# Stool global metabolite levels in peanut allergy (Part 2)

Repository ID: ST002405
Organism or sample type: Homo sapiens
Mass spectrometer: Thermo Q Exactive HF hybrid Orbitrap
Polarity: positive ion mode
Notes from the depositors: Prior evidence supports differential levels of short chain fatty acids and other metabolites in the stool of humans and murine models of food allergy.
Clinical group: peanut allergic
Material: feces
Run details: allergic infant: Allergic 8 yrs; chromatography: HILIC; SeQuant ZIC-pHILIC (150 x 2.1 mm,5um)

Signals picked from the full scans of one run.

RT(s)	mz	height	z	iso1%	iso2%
1221	86.0971	1.9e5	-	-	-
1224	175.1614	2.3e5	-	-	-
1225	175.0764	2.1e5	1	7	-
1226	180.1597	1.5e5	-	-	-
1226	203.2234	1.2e5	1	15	-
1228	188.1761	3.9e5	-	-	-
1228	166.0465	1.2e5	1	14	15
1229	180.0447	3.2e5	-	-	-
1229	175.1603	1.8e5	-	-	-
1231	175.0771	1.7e5	-	-	-
1245	162.9295	1.0e5	-	-	-
1246	127.0983	1.7e5	-	-	-
1246	234.0778	1.2e5	-	-	-
1247	130.0979	2.6e5	1	4	-
1251	116.0711	2.1e5	-	-	-
1252	125.0383	1.9e5	-	-	-
1254	202.9220	1.6e5	-	-	-
1254	203.2234	1.3e5	-	-	-
1257	130.0979	1.8e5	-	-	-
1267	124.0416	1.5e5	-	-	-
1280	124.0416	1.5e5	-	-	-
1281	125.0384	1.9e5	-	-	-
1282	203.2236	1.2e5	-	-	-
1290	125.0383	1.8e5	-	-	-
1296	146.9807	3.1e5	-	-	-
1296	133.0976	2.1e5	-	-	-
1308	124.0416	1.4e5	-	-	-
1315	124.0416	1.5e5	1	5	-
1323	86.0971	2.1e5	-	-	-
1328	203.2235	1.1e5	-	-	-
1329	84.0815	1.3e5	-	-	-
1332	141.0512	2.3e5	-	-	-
1343	133.0975	1.7e5	-	-	-
1347	133.0977	1.3e5	-	-	-
1352	124.0415	1.7e5	-	-	-
1356	141.1025	3.3e5	-	-	-
1356	124.0419	1.4e5	-	-	-
1356	162.9295	9.9e4	-	-	-
1368	124.0415	1.5e5	-	-	-
1373	202.9219	1.5e5	-	-	-
1386	202.9218	1.3e5	-	-	-
1399	124.0416	1.6e5	1	6	-
1406	124.0415	1.6e5	-	-	-
1415	199.1192	6.0e5	1	4	-
1415	130.0979	2.2e5	-	-	-
1416	125.0383	2.4e5	-	-	-
1429	157.1703	1.2e5	-	-	-
1430	203.2234	1.3e5	1	8	-
1432	124.0415	1.7e5	-	-	-
1447	97.9919	6.0e5	-	-	-
1457	125.0383	2.6e5	-	-	-
1457	166.0648	2.4e5	-	-	-
1457	163.0333	1.0e5	-	-	-
1459	124.0425	1.6e5	-	-	-
1461	124.0415	1.8e5	-	-	-
1463	141.0511	3.0e5	-	-	-
1463	203.2235	1.2e5	-	-	-
1463	214.0911	1.0e5	-	-	-
1471	165.0681	1.7e5	-	-	-
1471	263.1451	1.4e5	-	-	-
1480	124.0416	1.8e5	1	4	-
1483	124.0423	1.5e5	1	5	-
1499	124.0416	1.7e5	-	-	-
1499	202.9219	1.7e5	-	-	-
1500	186.9444	3.7e5	-	-	-
1517	263.1463	2.1e5	-	-	-
1518	106.9721	1.2e5	-	-	-
1530	263.1462	3.0e5	-	-	-
1539	125.0383	2.0e5	-	-	-
1539	119.0400	1.1e5	-	-	-
1539	226.9369	1.0e5	-	-	-
1541	234.9184	1.4e5	-	-	-
1541	300.6463	1.0e5	-	-	-
1546	116.0711	9.8e4	-	-	-
1561	203.2235	1.4e5	1	9	-
1566	234.0777	5.6e5	-	-	-
1566	96.9579	1.2e5	-	-	-
1569	163.0332	1.3e5	1	10	-
1570	600.2853	1.1e5	-	-	-
1573	162.9295	1.2e5	-	-	-
1573	582.2710	1.1e5	1	28	-
1575	274.9110	1.4e5	-	-	-
1575	318.9013	1.0e5	-	-	-
1576	274.9092	1.3e5	-	-	-
1578	296.9185	3.1e5	-	-	-
1578	274.9360	2.9e5	-	-	-
1578	358.9169	1.4e5	-	-	-
1578	318.8987	1.1e5	-	-	-
1578	582.2755	1.1e5	1	31	-
1578	380.8987	1.0e5	-	-	-
1579	122.0067	6.2e5	1	3	-
1579	600.2815	1.2e5	1	27	-
1579	147.9985	1.2e5	-	-	-
1579	128.9805	9.9e4	-	-	-
1580	120.9727	4.8e5	1	7	6
1580	137.9841	3.7e5	-	-	-
1589	296.9193	1.2e5	-	-	-
1589	274.9371	1.1e5	-	-	-
1590	263.1465	2.5e5	-	-	-
1604	234.9187	1.1e5	-	-	-
1605	124.0415	1.2e5	-	-	-
1608	180.0448	2.5e5	-	-	-
1608	226.9370	1.1e5	1	10	-
1610	74.0608	1.5e5	-	-	-
1610	119.0400	1.5e5	-	-	-
1612	263.1463	2.4e5	-	-	-
1617	143.0399	1.7e5	-	-	-
1620	125.0383	2.4e5	-	-	-
1620	263.1470	1.6e5	-	-	-
1621	141.0512	3.3e5	1	7	-
1621	213.0986	2.3e5	1	6	-
1621	124.0416	1.9e5	-	-	-
1633	86.9093	5.4e5	-	-	-
1633	184.9205	1.2e5	-	-	-
1634	184.9202	1.0e5	-	-	-
1637	203.2232	1.1e5	-	-	-
1637	200.8942	1.0e5	-	-	-
1648	122.9460	2.4e5	-	-	-
1651	94.9466	1.6e5	-	-	-
1651	234.8392	1.1e5	-	-	-
1654	216.8681	6.2e5	-	-	-
1654	162.8998	5.5e5	-	-	-
1654	152.9204	4.4e5	-	-	-
1655	298.8121	1.4e5	-	-	-
1655	98.9264	1.1e5	-	-	-
1656	176.9170	1.4e5	-	-	-
1656	538.7429	1.2e5	-	-	-
1657	278.8285	2.3e5	-	-	-
1657	278.8305	2.1e5	-	-	-
1659	180.8717	2.8e5	-	-	-
1659	234.8403	1.7e5	-	-	-
1659	298.8147	1.4e5	-	-	-
1659	360.8119	1.1e5	-	-	-
1659	638.7037	1.0e5	-	-	-
1660	376.7865	4.4e5	-	-	-
1660	438.7868	3.9e5	-	-	-
1660	314.7881	3.4e5	1	2	36
1660	538.7471	1.6e5	1	6	40
1660	322.8564	1.5e5	-	-	-
1660	322.8592	1.4e5	-	-	-
1660	440.7848	1.3e5	-	-	-
1660	476.7421	1.2e5	-	-	-
1660	360.8153	1.0e5	-	-	-
1661	238.8756	6.1e5	1	1	16
1661	94.9132	2.1e5	-	-	-
1661	300.6464	1.6e5	-	-	-
1661	378.7839	1.3e5	-	-	-
1663	314.7863	3.1e5	-	-	-
1663	194.8772	2.0e5	1	15	11
1663	260.8585	1.6e5	-	-	-
1663	638.6987	1.1e5	-	-	-
1664	140.9178	3.1e5	-	-	-
1664	234.8651	1.2e5	1	19	40
1665	94.9138	1.8e5	-	-	-
1665	234.8407	1.6e5	-	-	-
1665	260.8565	1.4e5	-	-	-
1665	176.8337	1.2e5	-	-	-
1666	234.8669	1.5e5	-	-	-
1667	94.9469	1.9e5	-	-	-
1669	243.9797	1.2e5	-	-	-
1676	137.9806	3.9e5	-	-	-
1676	122.9459	1.7e5	-	-	-
1682	203.2235	1.2e5	-	-	-
1683	153.9581	1.7e5	-	-	-
1691	143.0399	1.7e5	-	-	-
1692	119.0400	1.7e5	-	-	-
1692	214.0913	1.0e5	-	-	-
1694	200.8943	1.0e5	-	-	-
1721	146.9807	1.5e5	-	-	-
1728	250.0517	1.5e5	-	-	-
1739	214.0911	1.2e5	-	-	-
1747	300.6464	1.2e5	1	8	-
